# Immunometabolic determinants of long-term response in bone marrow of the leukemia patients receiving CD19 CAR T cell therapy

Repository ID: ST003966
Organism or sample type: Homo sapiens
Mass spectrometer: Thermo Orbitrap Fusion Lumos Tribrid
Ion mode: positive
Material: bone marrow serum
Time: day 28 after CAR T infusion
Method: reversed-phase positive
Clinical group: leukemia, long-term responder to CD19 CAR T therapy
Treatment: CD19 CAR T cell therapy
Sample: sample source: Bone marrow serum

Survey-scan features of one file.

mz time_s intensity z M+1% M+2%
1377.9379 454 2.8e6 - - -
972.5643 454 2.6e6 - - -
1378.3653 454 2.6e6 - - -
1235.3350 454 2.6e6 - - -
1072.6219 454 2.4e6 - - -
1212.9442 454 2.2e6 - - -
1198.4466 454 2.0e6 2 172 -
1072.7400 454 1.8e6 - - -
1219.8216 454 1.7e6 - - -
1205.5692 454 2.1e6 - - -
464.1915 456 2.8e6 - - -
620.4219 456 1.2e6 - - -
145.0352 456 9.8e5 - - -
158.0028 457 1.4e6 - - -
167.9770 458 9.7e5 - - -
295.1521 458 6.8e5 - - -
195.1227 458 1.2e6 - - -
125.9862 458 1.1e6 - - -
414.3066 458 8.1e5 - - -
195.1380 458 7.0e5 - - -
111.0202 460 1.6e6 - - -
137.9873 460 9.0e5 - - -
263.0297 461 4.6e6 - - -
169.9773 461 1.2e6 - - -
458.3328 461 1.2e6 - - -
123.0804 461 1.0e6 - - -
278.1387 461 8.5e5 - - -
1184.2181 462 2.0e6 - - -
502.3588 462 1.5e6 - - -
1184.0905 462 1.4e6 - - -
311.1652 463 8.5e5 - - -
877.3685 464 2.7e6 - - -
1220.7224 464 1.2e6 - - -
139.9878 464 1.0e6 - - -
318.1914 464 1.1e6 - - -
271.1725 464 1.0e6 - - -
546.3851 465 1.8e6 - - -
1297.9294 465 1.7e6 - - -
460.2180 465 3.2e6 - - -
1135.6895 465 2.5e6 - - -
1135.3125 465 1.9e6 2 82 -
1276.6319 465 1.3e6 - - -
1486.2388 466 6.1e6 3 204 -
1297.6407 466 4.0e6 - - -
1135.5630 466 3.5e6 - - -
1268.3432 466 3.4e6 - - -
1280.6290 466 3.3e6 1 51 -
1297.3542 466 3.3e6 - - -
1271.9162 466 2.7e6 - - -
1297.4963 466 2.6e6 - - -
141.6100 466 2.6e6 - - -
1486.0680 466 2.5e6 3 318 -
141.6259 466 2.2e6 - - -
141.5941 466 2.1e6 - - -
1135.4379 466 1.7e6 2 104 -
1297.7850 466 1.7e6 - - -
141.5782 466 1.7e6 - - -
141.6418 466 1.7e6 - - -
1281.9081 466 1.6e6 - - -
123.9228 466 1.5e6 - - -
1272.3482 466 1.4e6 - - -
123.9367 466 1.4e6 - - -
123.9088 466 1.3e6 - - -
1117.9260 466 9.0e5 - - -
1273.7761 466 3.3e6 - - -
1280.3503 466 2.3e6 - - -
1121.9197 466 2.3e6 - - -
1280.2018 466 2.0e6 - - -
1122.1708 466 2.0e6 - - -
1272.0587 466 1.7e6 - - -
1282.4769 466 1.7e6 - - -
1113.4290 466 1.3e6 - - -
100.5099 466 7.0e5 - - -
1121.7954 467 1.8e6 - - -
590.4115 467 1.5e6 - - -
126.1364 467 8.3e5 - - -
497.3435 468 1.0e6 - - -
323.1467 468 7.4e5 - - -
1026.2643 468 6.2e6 2 108 -
479.1526 468 5.5e6 - - -
1173.4454 468 5.5e6 - - -
1368.5210 468 5.2e6 - - -
457.1708 468 5.2e6 - - -
263.1279 468 4.5e6 - - -
281.1383 468 4.1e6 - - -
1172.4457 468 4.0e6 - - -
1026.0141 468 2.6e6 1 63 -
1368.0157 468 1.7e6 3 228 -
1026.1390 469 5.0e6 2 115 -
257.1932 469 9.8e5 - - -
246.2428 469 4.6e6 - - -
1262.0719 469 4.1e6 - - -
982.0590 470 4.9e6 - - -
1261.7864 470 4.5e6 - - -
1104.8135 470 3.9e6 - - -
986.3880 472 6.3e6 - - -
972.2748 472 5.3e6 - - -
986.5023 472 4.4e6 - - -
1079.5528 472 4.0e6 - - -
1109.8127 472 3.8e6 - - -
971.7152 472 6.2e6 3 109 -
1093.6797 472 6.0e6 - - -
984.0558 472 5.3e6 - - -
983.9412 473 6.4e6 3 128 -
1106.0594 473 4.6e6 - - -
1249.4924 473 4.0e6 - - -
1282.9360 473 3.9e6 - - -
1469.7449 473 3.8e6 - - -
1091.5565 473 6.6e6 - - -
1084.0526 473 5.6e6 - - -
1080.5516 473 4.5e6 - - -
1264.2112 473 4.4e6 - - -
1080.9197 473 4.2e6 - - -
1249.0583 473 4.2e6 - - -
1469.5796 473 3.8e6 - - -
1087.8082 473 3.8e6 2 96 -
120.7003 473 3.7e6 - - -
1246.9179 473 3.7e6 - - -
120.6863 473 3.4e6 - - -
997.8398 474 4.4e6 - - -
1247.0621 474 3.8e6 - - -
1090.9281 474 3.5e6 - - -
1093.9275 474 4.1e6 - - -
1067.5575 477 1.7e6 - - -
1089.0514 477 1.4e6 - - -
1066.6789 477 5.0e6 - - -
1082.9371 477 3.4e6 - - -
1097.4298 477 2.5e6 - - -
1082.8119 477 2.4e6 - - -
1254.2052 477 2.0e6 - - -
1097.5548 477 1.5e6 - - -
1067.0558 478 6.2e6 - - -
1066.9294 478 5.2e6 2 77 -
1235.7699 478 4.4e6 - - -
1235.4823 478 4.3e6 - - -
1253.9195 478 4.1e6 - - -
1219.3483 478 3.9e6 - - -
1235.9124 478 3.3e6 - - -
1067.1804 478 3.1e6 - - -
1081.2990 478 2.9e6 - - -
1081.4225 478 2.7e6 - - -
1097.3044 478 2.3e6 - - -
1219.4911 478 2.2e6 - - -
1253.7763 478 2.2e6 - - -
1219.6341 478 2.0e6 - - -
1254.3489 478 1.8e6 - - -
1082.6832 478 1.6e6 - - -
1066.5520 478 1.6e6 - - -
948.3832 478 1.3e6 - - -
1087.4325 478 1.0e6 - - -
480.1865 478 4.3e6 - - -
1235.6252 478 4.2e6 - - -
314.2329 478 4.2e6 - - -
1066.8045 478 2.7e6 2 133 -
1235.1973 478 2.4e6 - - -
1219.0618 478 2.1e6 - - -
1081.1748 478 1.9e6 - - -
1054.3002 478 1.9e6 - - -
1083.3148 478 1.3e6 - - -
1081.0477 478 1.2e6 - - -
1235.3394 479 2.7e6 - - -
281.1382 479 2.1e6 - - -
393.1546 479 2.1e6 - - -
263.1278 479 2.0e6 - - -
1054.1749 479 2.0e6 - - -
1054.4234 479 1.9e6 - - -
1204.6278 479 9.4e5 - - -
1236.0585 479 1.9e6 - - -
126.1364 479 8.0e5 - - -
360.1776 480 3.3e6 - - -
264.1595 480 3.1e6 - - -
113.9636 480 1.5e6 - - -
111.0202 480 1.4e6 - - -
195.1227 480 1.2e6 - - -
139.9878 480 1.2e6 - - -
128.9507 480 1.1e6 - - -
169.9773 480 1.1e6 - - -
930.3606 481 2.5e6 1 45 -
403.1389 481 2.1e6 - - -
255.1776 481 1.9e6 - - -
510.0820 481 1.8e6 1 49 -
235.1807 481 1.6e6 - - -
935.3143 481 1.5e6 - - -
501.1350 481 8.2e5 - - -
523.3590 481 1.6e6 - - -
604.4275 481 1.6e6 - - -
257.1931 481 1.6e6 - - -
1438.4040 483 6.5e6 2 95 -
1025.2330 483 5.2e6 - - -
1438.7399 483 5.2e6 - - -
1328.2207 483 5.1e6 - - -
1159.3300 483 4.9e6 3 305 -
1072.3058 483 4.8e6 - - -
1081.4926 483 4.2e6 - - -
959.0485 483 3.8e6 - - -
1073.8040 483 3.7e6 - - -
966.7783 483 3.0e6 - - -
1072.9289 484 6.7e6 - - -
1449.1576 484 6.6e6 - - -
1142.7905 484 6.3e6 - - -
1223.8436 484 5.6e6 2 125 -
1242.2785 484 4.7e6 - - -
1153.4606 484 4.5e6 - - -
1427.7345 484 4.2e6 - - -
1081.3018 484 3.7e6 - - -
1081.6181 484 3.6e6 - - -
1438.2358 484 3.0e6 3 330 -
1227.9884 484 2.9e6 - - -
1136.0550 485 6.5e6 - - -
1318.2179 485 6.3e6 - - -
1136.1202 485 6.0e6 - - -
966.3874 485 5.7e6 - - -
1009.5199 485 5.7e6 - - -
1225.8469 485 5.6e6 - - -
1144.5248 485 4.9e6 - - -
1144.0533 485 4.9e6 3 331 -
1002.4010 485 4.8e6 - - -
1064.6104 485 4.3e6 - - -
1226.2034 485 4.0e6 - - -
1153.2588 485 3.9e6 3 154 -
1018.1161 485 3.5e6 - - -
1007.9330 485 3.2e6 - - -
1226.1337 485 6.4e6 - - -
1223.7725 485 5.7e6 - - -
1144.1231 485 5.5e6 - - -
1216.9139 485 5.2e6 - - -
1002.2245 485 5.2e6 - - -
1002.3441 485 4.9e6 - - -
1242.2090 485 3.8e6 - - -
1327.9900 486 6.4e6 - - -
1065.0509 486 6.1e6 - - -
1226.0613 486 3.4e6 - - -
295.1519 486 5.4e6 - - -
1065.1126 486 3.3e6 - - -
1242.6395 487 3.8e6 - - -
1009.8736 487 3.4e6 - - -
1074.1129 487 1.9e6 - - -
966.5544 488 2.7e6 - - -
1242.7151 488 1.6e6 - - -
1087.3719 489 2.8e6 - - -
1145.4574 489 2.0e6 - - -
1145.9836 489 1.1e6 - - -
139.0753 490 4.1e6 - - -
1159.2593 490 1.4e6 - - -
1135.7875 490 2.5e6 - - -
1419.5622 490 1.6e6 - - -
1228.4167 490 1.5e6 - - -
952.2717 491 2.0e6 - - -
186.9563 491 1.7e6 - - -
1225.8445 491 1.3e6 - - -
1152.1254 491 1.1e6 - - -
440.1635 491 1.1e6 - - -
1008.3449 491 2.8e6 - - -
1318.1419 491 1.4e6 - - -
226.1804 492 6.4e6 - - -
244.1908 492 3.8e6 - - -
162.9981 492 1.2e6 - - -
1217.2035 492 1.1e6 - - -
474.1971 492 1.1e6 - - -
1002.1074 492 1.5e6 - - -
959.3279 492 1.3e6 - - -
169.9773 492 1.1e6 - - -
139.9822 492 9.5e5 - - -
1328.1425 493 2.4e6 - - -
454.3167 494 2.2e6 - - -
1142.7894 494 1.3e6 - - -
1160.7318 494 8.5e5 - - -
1135.9215 494 2.1e6 - - -
1242.5676 494 1.7e6 - - -
1159.5298 494 1.7e6 - - -
1216.7718 494 1.1e6 - - -
1320.1432 494 9.8e5 - - -
1427.6499 495 1.0e6 - - -
1064.8009 495 9.3e5 - - -
1151.5288 495 7.5e5 - - -
359.1698 495 1.3e6 - - -
574.4166 495 8.3e5 - - -
1216.8437 495 8.2e5 - - -
1221.4852 495 7.6e5 - - -
214.2529 496 1.3e6 - - -
618.4426 496 9.9e5 - - -
706.4950 496 1.0e6 - - -
750.5213 497 1.4e6 - - -
1142.8553 497 1.3e6 - - -
1150.7270 497 1.1e6 - - -
662.4690 497 1.1e6 - - -
794.5477 497 8.9e5 - - -
1226.1278 497 8.0e5 - - -
214.1801 498 1.6e6 - - -
466.3162 498 2.0e6 - - -
1233.5632 498 1.5e6 - - -
286.9585 498 1.4e6 - - -
1123.3334 498 7.2e5 - - -
494.3433 499 7.0e5 - - -
342.2639 499 6.0e6 - - -
414.3005 499 4.1e6 - - -
450.3196 499 1.8e6 - - -
525.3301 500 4.7e6 1 28 -
230.2481 500 3.7e6 - - -
1142.6556 500 1.7e6 - - -
1232.9893 500 9.8e5 2 83 -
137.9874 500 7.1e5 - - -
1223.8451 501 1.3e6 - - -
181.0860 502 6.5e6 - - -
563.3363 502 5.1e6 - - -
223.0967 502 3.9e6 - - -
178.2895 502 1.7e6 - - -
1159.5957 502 1.1e6 - - -
290.2694 502 4.0e6 - - -
444.3320 502 2.7e6 - - -
1015.7000 502 1.4e6 - - -
297.1859 502 7.4e5 - - -
1151.0562 503 1.1e6 - - -
616.1771 503 5.0e6 - - -
308.1359 503 4.0e6 - - -
342.2640 503 3.6e6 - - -
1078.9928 503 1.2e6 - - -
1241.6456 503 9.6e5 - - -
438.6847 503 8.6e5 - - -
246.1525 503 8.6e5 - - -
302.1966 503 7.5e5 - - -
646.4163 504 1.0e6 - - -
386.2902 505 3.5e6 - - -
1079.1810 505 1.0e6 - - -
145.0352 505 7.9e5 - - -
428.3220 506 9.0e5 - - -
359.1696 506 3.0e6 - - -
1015.9360 506 7.3e5 - - -
1079.2432 506 7.1e5 - - -
516.3166 507 3.0e6 - - -
1233.2043 507 8.6e5 - - -
1224.2023 507 7.9e5 - - -
1086.0544 508 8.6e5 - - -
1079.3698 509 8.9e5 - - -
501.3507 509 8.6e5 2 56 -
416.3372 509 4.1e6 - - -
496.2943 509 4.0e6 - - -
545.3771 509 9.2e5 - - -
567.3900 509 8.1e5 - - -
128.9507 510 1.1e6 - - -
281.1727 510 1.1e6 - - -
457.3247 510 9.7e5 - - -
479.3376 510 9.7e5 - - -
611.4161 510 7.9e5 - - -
368.2794 510 6.0e6 - - -
565.3516 510 5.0e6 - - -
523.3590 510 2.9e6 - - -
764.5365 510 9.8e5 1 43 -
720.5102 510 9.2e5 - - -
356.2795 511 2.0e6 - - -
125.9862 511 9.5e5 - - -
676.4840 511 7.2e5 - - -
538.2445 512 2.2e6 - - -
329.2799 513 1.8e6 - - -
526.3137 513 1.5e6 - - -
388.3057 513 1.2e6 - - -
1079.1184 513 7.4e5 - - -
731.3108 514 7.5e5 - - -
295.1703 515 9.1e5 - - -
278.1387 515 9.3e5 - - -
1233.0589 515 7.1e5 - - -
488.2126 516 1.1e6 - - -
421.1495 516 8.5e5 - - -
468.2720 517 3.8e6 - - -
453.1756 517 2.8e6 - - -
493.1682 517 1.0e6 - - -
384.0922 517 9.1e5 - - -
378.0846 518 6.0e6 - - -
879.3468 518 5.8e6 1 53 -
583.2524 518 5.2e6 - - -
325.1023 518 4.5e6 - - -
414.3005 518 4.1e6 1 26 -
379.0830 518 3.8e6 - - -
605.1865 518 3.4e6 1 43 -
605.2335 518 3.3e6 - - -
518.3219 518 2.7e6 1 32 -
585.2287 518 2.1e6 - - -
298.1652 518 2.1e6 - - -
380.0806 518 1.9e6 - - -
376.0842 518 1.8e6 - - -
610.1865 518 1.5e6 - - -
135.0440 518 1.2e6 - - -
235.1331 518 6.4e6 - - -
380.0553 518 2.7e6 1 20 -
534.3167 518 2.5e6 - - -
300.1121 518 2.3e6 - - -
201.0729 518 1.6e6 - - -
544.3377 518 1.4e6 - - -
178.2886 518 1.4e6 - - -
129.0910 518 8.7e5 - - -
256.1807 518 8.3e5 - - -
439.2308 518 7.1e5 - - -
250.1778 519 2.9e6 - - -
451.2304 519 1.4e6 - - -
360.1119 519 1.1e6 - - -
211.1692 519 8.7e5 - - -
596.4113 519 8.2e5 2 61 -
193.1588 519 7.6e5 - - -
279.0933 520 1.6e6 - - -
530.3702 520 1.3e6 2 43 -
